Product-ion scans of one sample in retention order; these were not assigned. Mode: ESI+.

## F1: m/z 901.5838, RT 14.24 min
{623.2877/100%, 901.5776/45%, 624.2910/32%, 605.2389/25%, 622.2787/15%, 606.2427/8%, 563.2712/2%, 561.2560/2%, 545.2249/2%, 623.1124/1%, 573.2296/1%, 626.2739/1%}

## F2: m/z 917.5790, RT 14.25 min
{621.2717/100%, 639.2815/47%, 899.5661/34%, 622.2750/31%, 917.5735/27%, 900.5689/17%, 640.2837/15%, 638.2737/9%, 589.2446/7%, 561.2501/5%, 69.0303/4%, 623.2496/3%, 610.2245/2%, 69.0260/2%, 611.2230/2%, 607.2589/2%, 71.0314/2%, 590.2506/2%, 579.2344/2%, 574.2030/2%, 592.2101/2%, 605.2751/1%, 620.2612/1%, 99.9523/1%, 595.2565/1%, 564.2178/1%, 593.2137/1%, 71.0271/1%}

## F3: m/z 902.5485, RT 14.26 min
{623.2874/100%, 624.2913/68%, 605.2389/23%, 606.2432/19%, 622.2767/16%, 625.2898/13%, 607.2538/6%, 563.2714/3%, 886.5574/3%, 573.2154/2%, 574.2213/2%, 545.2198/2%, 561.2530/2%, 540.7065/2%, 723.9111/1%, 874.5840/1%, 562.2508/1%, 564.2440/1%, 406.3135/1%, 885.5421/1%, 766.2635/1%, 751.9239/1%, 376.9140/1%, 78.9704/1%}

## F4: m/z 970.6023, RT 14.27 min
{885.5517/100%, 886.5546/49%, 607.2550/17%, 608.2576/4%, 692.3419/4%, 503.2447/3%, 606.2481/2%, 693.3440/2%, 799.5498/2%, 866.5980/1%, 632.3246/1%, 691.3236/1%}

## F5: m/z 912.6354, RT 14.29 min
{912.6356/100%, 634.3398/10%, 574.3171/9%, 853.6252/5%, 639.2807/5%, 551.2655/4%, 575.3213/3%, 635.3458/3%, 843.5814/3%, 640.2830/3%, 633.2455/2%, 854.6229/2%, 634.2473/2%, 552.2729/2%, 844.5836/1%, 573.2210/1%, 589.2431/1%, 574.2295/1%, 880.5129/1%, 605.2855/1%, 571.2319/1%, 602.2237/1%, 572.2236/1%, 607.2587/1%, 632.2507/1%, 723.9225/1%}

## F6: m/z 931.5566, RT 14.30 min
{621.2343/100%, 653.2603/78%, 565.2448/51%, 899.5316/37%, 931.5596/34%, 654.2700/29%, 622.2374/26%, 900.5326/20%, 566.2495/15%, 652.2786/6%, 620.2242/5%, 69.0259/5%, 903.5603/4%, 904.5651/3%, 831.5776/3%, 534.2269/3%, 603.2261/3%, 593.2480/2%, 592.2639/2%, 561.2162/2%, 565.3353/2%, 99.9475/2%, 625.2676/1%, 635.2694/1%, 621.1500/1%, 99.9417/1%, 871.5344/1%, 636.2585/1%}

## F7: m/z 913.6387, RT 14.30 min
{913.6384/100%, 634.3401/10%, 574.3179/8%, 635.3452/7%, 575.3218/6%, 853.6213/6%, 854.6229/5%, 551.2656/4%, 639.2809/3%, 844.5729/2%, 640.2828/2%, 843.5823/2%, 552.2725/2%, 635.2501/1%, 634.2488/1%, 855.6276/1%, 575.2346/1%, 636.3423/1%, 641.2870/1%, 576.3280/1%, 602.2348/1%, 633.3354/1%, 723.9274/1%, 826.5373/1%, 491.2434/1%}

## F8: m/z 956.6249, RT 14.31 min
{956.6232/100%, 678.3310/11%, 679.3358/4%, 897.6110/3%, 618.3091/3%, 619.3096/2%, 898.6135/1%, 677.3192/1%, 634.2285/1%, 633.2200/1%, 886.5544/1%, 592.2135/1%, 635.2262/1%, 661.2822/1%, 896.5720/1%, 591.2128/1%, 723.8997/1%}

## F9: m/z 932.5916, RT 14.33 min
{932.5859/100%, 621.2345/52%, 654.2790/44%, 653.2621/38%, 622.2372/32%, 565.2443/26%, 900.5345/21%, 566.2471/18%, 899.5305/15%, 655.2845/10%, 831.5818/5%, 901.5375/4%, 623.2453/4%, 904.5674/3%, 69.0257/3%, 652.2645/2%, 534.2248/2%, 636.2709/2%, 567.2546/2%, 620.2311/2%, 903.5601/2%, 724.0222/2%, 624.2471/1%, 90.9637/1%, 606.2346/1%, 553.2772/1%, 69.0224/1%, 440.7354/1%}

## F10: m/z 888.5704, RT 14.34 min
{591.2604/100%, 592.2637/67%, 609.2704/49%, 611.2534/44%, 610.2741/41%, 593.2531/32%, 888.5718/20%, 567.2606/20%, 579.2237/13%, 871.5398/10%, 608.2623/9%, 531.2410/8%, 870.5582/7%, 869.5616/7%, 845.5583/6%, 561.2141/6%, 535.2323/6%, 532.2407/5%, 559.2337/4%, 813.5284/3%, 594.2742/2%, 612.2794/2%, 517.2278/2%, 67.9162/2%, 839.5095/2%, 549.2463/2%, 609.1713/2%, 827.5521/2%}

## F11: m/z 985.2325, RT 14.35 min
{985.2335/100%, 885.5526/10%, 591.2603/7%, 707.3546/2%, 869.5541/2%, 983.6951/2%, 607.2560/1%, 970.2056/1%, 701.5502/1%, 708.3473/1%, 299.0612/1%, 301.0601/1%, 300.0634/1%, 239.0949/1%, 723.9359/1%, 357.0726/1%, 971.2101/1%, 592.2744/1%}

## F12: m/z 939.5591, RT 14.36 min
{939.5611/100%, 661.2604/65%, 662.2531/18%, 574.2436/11%, 617.2734/9%, 643.2557/7%, 660.2435/7%, 567.2356/6%, 629.2236/6%, 575.2498/4%, 601.2295/4%, 602.2384/4%, 611.2278/3%, 852.5356/3%, 633.2559/2%, 585.2510/2%, 853.5421/2%, 573.2344/2%, 618.2773/2%, 630.2219/1%, 662.3603/1%, 568.2396/1%, 912.6432/1%, 219.1952/1%, 321.9276/1%, 90.9661/1%}

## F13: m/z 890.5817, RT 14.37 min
{593.2663/100%, 592.2639/87%, 611.2701/50%, 610.2738/40%, 594.2662/24%, 591.2599/22%, 612.2650/20%, 890.5710/19%, 871.5614/14%, 609.2675/13%, 567.2614/10%, 872.5585/6%, 579.2247/6%, 533.2429/6%, 561.2201/5%, 568.2623/5%, 532.2462/5%, 65.9182/5%, 580.2241/4%, 535.2332/4%, 531.2371/3%, 595.2585/3%, 560.2369/3%, 562.2176/2%, 550.2512/2%, 67.9194/2%, 839.5140/2%, 592.3632/2%}

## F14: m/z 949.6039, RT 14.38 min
{949.6042/100%, 671.3079/12%, 670.2984/4%, 672.3105/3%, 723.9277/1%}

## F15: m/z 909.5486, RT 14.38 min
{909.5496/100%, 631.2525/89%, 632.2556/30%, 613.2424/10%, 537.2260/8%, 555.2375/8%, 587.2634/8%, 101.0599/6%, 581.2170/4%, 614.2464/3%, 571.2209/2%, 538.2325/2%, 630.2440/2%, 556.2370/2%, 588.2689/2%, 572.2214/1%, 582.2124/1%, 511.2476/1%, 632.3636/1%, 631.4683/1%}

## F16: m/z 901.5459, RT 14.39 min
{625.2655/100%, 623.2864/66%, 883.5340/34%, 626.2684/26%, 884.5372/21%, 624.2800/18%, 538.2576/16%, 622.2803/15%, 537.2486/13%, 605.2371/12%, 607.2551/11%, 565.2446/10%, 581.2750/8%, 606.2505/5%, 503.2435/4%, 608.2592/3%, 566.2521/3%, 521.2538/2%, 562.2454/2%, 798.5355/2%, 797.5485/2%, 582.2760/2%, 539.2695/2%, 90.9645/2%, 543.0908/2%, 89.1222/1%, 625.1774/1%, 120.1203/1%}

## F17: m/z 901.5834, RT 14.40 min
{625.2655/100%, 623.2872/50%, 883.5356/32%, 626.2685/32%, 884.5405/22%, 624.2853/19%, 607.2554/13%, 538.2561/13%, 537.2516/11%, 622.2778/10%, 565.2459/10%, 605.2386/8%, 581.2742/8%, 606.2440/7%, 503.2450/5%, 566.2488/3%, 539.2596/3%, 608.2576/3%, 521.2557/3%, 563.2510/3%, 582.2776/2%, 797.5343/2%, 798.5436/2%, 625.1788/2%, 814.5351/2%, 883.8090/1%, 683.5749/1%, 393.7559/1%}

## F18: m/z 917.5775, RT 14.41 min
{621.2706/100%, 639.2808/45%, 899.5665/33%, 622.2733/25%, 917.5783/24%, 900.5701/14%, 640.2825/10%, 638.2752/7%, 589.2444/6%, 69.0288/6%, 561.2494/4%, 71.0299/2%, 623.2535/2%, 605.2736/2%, 99.9507/2%, 101.9519/2%, 545.2550/1%}

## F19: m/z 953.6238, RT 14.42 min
{953.6248/100%, 675.3303/15%, 676.3265/5%, 105.9585/5%, 895.6075/3%, 894.6140/3%, 106.0695/3%, 615.3057/3%, 616.3121/2%, 673.3123/2%, 678.3303/1%, 674.3156/1%, 105.9504/1%, 105.8457/1%, 609.2751/1%, 591.2647/1%, 106.0606/1%, 885.5621/1%, 887.5629/1%, 75.0361/1%, 677.3197/1%, 672.3179/1%, 823.8059/1%}

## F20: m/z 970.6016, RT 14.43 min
{885.5517/100%, 886.5548/52%, 607.2551/15%, 503.2429/3%, 608.2569/3%, 606.2455/3%, 692.3192/3%, 693.3160/1%, 799.5536/1%, 885.7054/1%, 866.5850/1%}

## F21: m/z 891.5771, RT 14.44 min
{593.2664/100%, 594.2691/87%, 592.2634/51%, 611.2763/49%, 612.2786/41%, 610.2728/25%, 595.2711/19%, 872.5620/14%, 591.2623/9%, 613.2843/8%, 533.2439/6%, 609.2691/6%, 873.5601/5%, 65.9183/5%, 534.2487/5%, 66.0297/4%, 561.2373/4%, 532.2437/3%, 551.2537/3%, 67.9191/3%, 562.2321/2%, 68.0306/2%, 874.5758/2%, 560.2380/2%, 550.2476/2%, 596.2753/2%, 66.0262/2%, 99.0659/2%}

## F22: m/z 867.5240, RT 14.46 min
{557.2034/100%, 589.2297/95%, 590.2325/38%, 558.2061/35%, 539.1931/28%, 575.2135/11%, 540.1948/9%, 61.9104/6%, 556.1945/5%, 576.2156/4%, 617.2635/4%, 497.1820/2%, 62.0218/2%, 618.2650/1%, 607.2409/1%, 588.2211/1%, 649.2849/1%}

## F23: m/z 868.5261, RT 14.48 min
{591.2604/100%, 557.2033/34%, 589.2296/34%, 590.2333/29%, 558.2059/28%, 559.2092/12%, 531.2391/12%, 539.1931/11%, 540.1951/8%, 576.2154/4%, 575.2017/4%, 541.1929/3%, 556.1943/2%, 61.9113/2%, 515.2454/1%, 618.2638/1%, 617.2612/1%, 62.0226/1%}

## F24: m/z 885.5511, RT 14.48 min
{609.2703/100%, 885.5518/55%, 591.2595/43%, 610.2742/28%, 608.2702/21%, 592.2625/11%, 607.2563/5%, 574.2430/5%, 557.2053/5%, 531.2355/3%, 590.2482/2%, 578.6401/2%, 856.7639/2%, 549.2553/2%, 62.0336/1%, 609.1838/1%}

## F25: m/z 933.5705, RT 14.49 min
{933.5779/100%, 655.2773/49%, 915.5619/21%, 654.2828/19%, 656.2805/13%, 916.5662/13%, 567.2579/5%, 595.2581/5%, 653.2721/4%, 637.2646/4%, 611.2858/4%, 622.2370/4%, 568.2652/3%, 623.2443/2%, 831.5767/2%, 832.5857/2%, 621.2375/1%, 900.5323/1%, 566.2516/1%, 638.2670/1%, 554.2824/1%, 901.5439/1%, 553.2751/1%, 565.2485/1%, 596.2531/1%, 533.2563/1%, 723.9026/1%, 551.2684/1%}

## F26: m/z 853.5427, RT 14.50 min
{575.2471/100%, 574.2426/96%, 576.2466/37%, 543.2240/11%, 544.2269/5%, 63.9161/5%, 853.5439/5%, 64.0270/1%, 525.2129/1%, 557.2020/1%}

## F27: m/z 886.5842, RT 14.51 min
{591.2602/100%, 609.2707/40%, 608.2629/9%, 869.5566/8%, 531.2387/6%, 559.2332/3%, 549.2487/1%, 575.2654/1%, 590.2590/1%, 548.2401/1%}

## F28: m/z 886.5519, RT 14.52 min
{591.2603/100%, 609.2712/42%, 608.2629/9%, 869.5565/7%, 531.2387/5%, 559.2319/3%, 549.2488/2%, 590.2516/1%}

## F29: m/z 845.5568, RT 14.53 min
{845.5571/100%, 567.2602/50%, 827.5457/27%, 523.2706/25%, 539.2652/16%, 568.2632/14%, 828.5497/13%, 549.2499/11%, 566.2546/9%, 524.2731/6%, 93.9507/5%, 540.2693/4%, 550.2528/4%, 537.2473/3%, 94.0623/2%, 63.0287/2%, 495.2780/2%, 538.2568/1%, 91.9495/1%, 522.2614/1%, 817.5685/1%, 477.2659/1%, 93.9440/1%, 521.2484/1%, 61.0272/1%, 92.0603/1%, 59.9179/1%, 799.5421/1%}

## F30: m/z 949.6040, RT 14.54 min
{949.6042/100%, 671.3080/15%, 670.2993/5%, 672.3086/3%, 634.3403/1%, 583.2410/1%, 723.9089/1%}

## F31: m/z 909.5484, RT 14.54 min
{909.5491/100%, 631.2526/95%, 632.2558/26%, 613.2416/9%, 537.2266/8%, 587.2651/7%, 555.2345/7%, 101.0601/6%, 581.2173/5%, 614.2473/3%, 556.2397/1%, 538.2287/1%, 582.2206/1%, 629.2831/1%}

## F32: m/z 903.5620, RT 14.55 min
{625.2657/100%, 903.5626/72%, 885.5524/43%, 626.2696/27%, 886.5549/21%, 537.2503/16%, 538.2563/16%, 607.2550/13%, 565.2448/10%, 581.2754/10%, 624.2573/8%, 503.2414/5%, 566.2440/3%, 606.2462/3%, 608.2580/3%, 521.2535/3%, 539.2601/2%, 582.2787/2%, 799.5569/2%, 723.9315/1%, 886.7300/1%, 800.5584/1%}

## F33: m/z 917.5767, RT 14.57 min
{621.2706/100%, 917.5782/92%, 639.2808/85%, 899.5676/33%, 622.2735/24%, 640.2849/23%, 638.2739/14%, 900.5748/13%, 69.0299/5%, 101.9531/5%, 71.0311/4%, 552.2736/4%, 589.2472/3%, 623.2503/3%, 579.2593/3%, 551.2684/3%, 101.9456/2%, 620.2688/2%, 561.2521/2%, 102.0640/2%, 69.0259/2%, 99.9516/2%, 723.9719/2%, 621.1855/1%, 607.6046/1%, 102.0579/1%, 479.3070/1%, 639.1691/1%}

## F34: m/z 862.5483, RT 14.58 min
{538.2575/100%, 584.2501/87%, 862.5521/35%, 585.2479/32%, 539.2606/30%, 816.5531/26%, 817.5569/16%, 583.2374/8%, 540.2634/6%, 566.2398/5%, 567.2489/4%, 64.9167/4%, 537.2470/3%, 535.2332/2%, 818.5605/2%, 536.2362/2%, 494.2669/2%, 553.2449/2%, 466.2306/2%, 549.2304/2%, 539.3433/1%, 498.2232/1%, 550.2538/1%, 64.9131/1%, 541.2679/1%, 465.2246/1%}

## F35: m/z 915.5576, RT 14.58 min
{551.2654/100%, 639.2809/73%, 915.5569/70%, 552.2700/37%, 640.2847/23%, 619.2932/14%, 637.3078/7%, 828.5529/7%, 638.2798/7%, 897.5849/7%, 886.5822/6%, 883.5388/6%, 607.2555/6%, 71.0296/5%, 884.5459/4%, 898.5844/4%, 829.5571/4%, 855.6447/4%, 579.2634/3%, 577.2362/3%, 620.2932/3%, 553.2786/3%, 608.2621/3%, 606.2491/2%, 576.3285/2%, 635.3428/2%, 575.3221/2%, 578.2388/2%}

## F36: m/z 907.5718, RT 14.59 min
{627.2715/100%, 628.2740/84%, 888.5604/73%, 907.5739/50%, 626.2686/42%, 889.5631/28%, 629.2808/17%, 540.2633/17%, 539.2581/15%, 609.2596/14%, 567.2520/12%, 610.2622/12%, 538.2514/10%, 608.2635/9%, 583.2834/9%, 541.2617/9%, 625.2612/8%, 568.2527/7%, 566.2465/7%, 582.2793/6%, 584.2850/5%, 890.5615/4%, 523.2665/4%, 506.2518/4%, 802.5607/3%, 505.2518/3%, 504.2482/2%, 723.8940/2%}

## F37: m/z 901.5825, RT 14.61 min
{901.5791/100%, 623.2863/35%, 605.2773/34%, 625.2656/29%, 883.5579/18%, 577.2309/12%, 624.2863/12%, 606.2732/10%, 622.2745/10%, 626.2745/8%, 537.2492/7%, 607.2515/6%, 578.2278/5%, 565.2402/5%, 460.7280/3%, 193.9536/3%, 77.9301/3%}

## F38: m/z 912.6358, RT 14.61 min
{912.6373/100%, 634.3434/9%, 574.3172/8%, 633.2613/8%, 853.6235/7%, 632.2559/6%, 575.3254/3%, 635.3378/3%, 854.6302/2%, 843.5848/2%, 634.2498/2%, 844.5881/1%, 631.2505/1%, 639.2865/1%, 574.2276/1%, 573.2026/1%, 615.2511/1%, 637.2741/1%, 538.2329/1%, 90.9652/1%, 475.0100/1%, 194.0566/1%}

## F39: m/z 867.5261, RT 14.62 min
{557.2032/100%, 589.2297/98%, 590.2323/32%, 558.2061/31%, 539.1932/30%, 575.2137/12%, 540.1956/10%, 61.9101/6%, 556.1962/5%, 617.2573/4%, 576.2140/4%, 618.2635/2%, 62.0215/2%, 588.2256/1%, 649.2935/1%}

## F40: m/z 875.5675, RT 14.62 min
{875.5668/100%, 597.2712/92%, 565.2446/27%, 598.2743/24%, 553.2810/23%, 596.2673/19%, 503.2430/8%, 566.2468/7%, 831.5775/7%, 554.2829/5%, 857.5537/4%, 552.2728/4%, 832.5768/4%, 579.2589/3%, 858.5610/3%, 537.2523/2%, 504.2454/2%, 569.2777/1%, 535.2338/1%, 580.2647/1%, 723.8390/1%, 521.2546/1%}

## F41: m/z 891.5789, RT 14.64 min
{611.2760/100%, 612.2791/81%, 610.2727/55%, 593.2665/44%, 594.2682/41%, 891.5814/34%, 592.2631/23%, 613.2829/17%, 609.2681/11%, 595.2730/7%, 872.5604/5%, 67.9195/5%, 591.2589/4%, 98.9530/4%, 551.2566/4%, 68.0309/4%, 550.2529/3%, 533.2452/3%, 552.2587/2%, 611.1697/2%, 873.5717/2%, 66.0295/2%, 65.9179/2%, 99.0636/1%, 561.2469/1%, 612.3821/1%, 579.2550/1%, 532.2462/1%}

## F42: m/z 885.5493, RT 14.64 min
{608.2867/100%, 885.5527/76%, 609.2701/68%, 548.2653/24%, 610.2738/18%, 607.2638/15%, 827.5748/14%, 574.2477/14%, 557.2039/11%, 591.2598/7%, 589.2327/5%, 549.2780/4%, 606.2332/4%, 609.3630/4%, 852.5368/4%, 575.2422/3%, 643.4053/3%, 213.0024/2%, 198.8948/2%, 119.8796/2%, 216.9844/2%, 68.9269/2%}

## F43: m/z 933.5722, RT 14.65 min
{933.5731/100%, 655.2761/64%, 915.5619/33%, 656.2783/19%, 916.5651/16%, 637.2380/10%, 654.2680/7%, 595.2549/6%, 568.2701/5%, 611.2889/4%, 567.2654/3%, 638.2499/3%, 636.2579/2%, 593.2377/2%, 830.5616/2%, 829.5630/1%, 533.2571/1%, 901.5715/1%, 596.2606/1%, 619.2228/1%, 889.5927/1%, 551.2669/1%, 612.3009/1%, 575.2310/1%, 380.2772/1%, 72.9196/1%, 195.1505/1%, 475.4824/1%}

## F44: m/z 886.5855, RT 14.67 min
{609.2708/100%, 591.2597/42%, 608.2631/18%, 886.5782/3%, 869.5590/3%, 549.2508/2%, 531.2380/2%, 548.2441/2%, 559.2334/1%, 577.2466/1%}

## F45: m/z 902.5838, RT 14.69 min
{625.2658/100%, 885.5516/49%, 537.2504/13%, 607.2551/11%, 565.2448/10%, 538.2567/8%, 581.2762/8%, 624.2576/7%, 503.2446/4%, 521.2526/3%, 606.2485/2%, 799.5504/2%, 885.7298/1%}

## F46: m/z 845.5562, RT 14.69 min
{845.5565/100%, 567.2603/54%, 827.5458/28%, 523.2704/22%, 828.5491/16%, 539.2654/15%, 549.2488/14%, 568.2624/12%, 566.2503/8%, 524.2720/7%, 93.9508/5%, 540.2669/4%, 550.2543/4%, 537.2516/3%, 94.0621/3%, 63.0286/2%, 495.2763/2%, 522.2645/2%, 477.2675/2%, 799.5522/2%, 91.9491/1%, 817.5654/1%, 802.5615/1%, 818.5679/1%, 59.9179/1%, 538.2579/1%, 801.5685/1%, 755.4966/1%}

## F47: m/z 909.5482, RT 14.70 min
{909.5493/100%, 631.2527/88%, 632.2556/22%, 101.0598/6%, 581.2147/5%, 613.2443/4%, 555.2364/3%, 587.2576/3%, 537.2253/2%, 599.2303/2%, 630.2557/2%, 890.5662/1%, 614.2486/1%, 582.2188/1%, 628.2726/1%, 629.2784/1%, 632.3625/1%}

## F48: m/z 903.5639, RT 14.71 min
{625.2661/100%, 903.5626/71%, 885.5526/38%, 626.2687/27%, 886.5543/19%, 607.2554/15%, 537.2498/14%, 565.2458/13%, 538.2567/12%, 581.2768/10%, 624.2571/7%, 503.2478/4%, 606.2512/4%, 608.2592/4%, 539.2632/3%, 566.2509/3%, 582.2799/3%, 799.5508/2%, 521.2557/2%, 625.1824/2%, 893.3159/1%, 676.4937/1%, 254.3156/1%, 547.2391/1%}

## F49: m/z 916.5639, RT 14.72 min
{551.2655/100%, 639.2813/75%, 552.2733/10%, 830.5681/7%, 885.5475/7%, 638.2731/6%, 101.9521/5%, 607.2555/5%, 71.0303/4%, 621.2703/3%, 916.5626/3%, 579.2618/2%, 899.5709/2%, 640.2848/1%, 606.2479/1%}

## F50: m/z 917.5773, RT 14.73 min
{551.2657/100%, 917.5783/74%, 639.2814/73%, 552.2701/30%, 640.2850/18%, 830.5659/7%, 885.5493/6%, 638.2739/5%, 101.9521/5%, 71.0303/4%, 607.2576/4%, 553.2767/2%, 886.5562/2%, 831.5736/2%, 621.2711/2%, 579.2589/2%, 102.0635/2%, 552.3566/1%, 608.2566/1%, 723.8656/1%}

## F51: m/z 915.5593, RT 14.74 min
{915.5504/100%, 639.2816/40%, 637.2643/17%, 551.2653/10%, 640.2859/10%, 638.2703/6%, 635.3406/6%, 579.2620/6%, 636.3499/5%, 619.2944/4%, 576.3232/4%, 575.3204/4%, 855.6236/4%, 883.5418/4%, 607.2574/4%, 897.5898/3%, 550.2571/3%, 552.2706/3%, 580.2672/2%, 634.3381/2%, 71.0308/2%, 828.5534/2%, 639.3901/2%, 574.3188/2%, 577.3340/1%, 884.5347/1%, 565.2478/1%, 829.5615/1%}

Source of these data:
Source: Desmonostoc muscorum
Mass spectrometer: Q Exactive Focus
Preparation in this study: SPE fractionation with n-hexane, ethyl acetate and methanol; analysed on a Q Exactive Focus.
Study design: Solid-phase extraction fractions of increasing polarity (n-hexane, ethyl acetate, methanol) from the cyanobacterium Desmonostoc muscorum LEGE 12446 were analysed by LC-MS/MS for natural products.
Material: cyanobacterial biomass extract
Method: Q Exactive Focus
Strain: LEGE 12446
Study: Desmonostoc muscorum LEGE 12446
Keywords: Cyanobacteria, Natural Products
MassIVE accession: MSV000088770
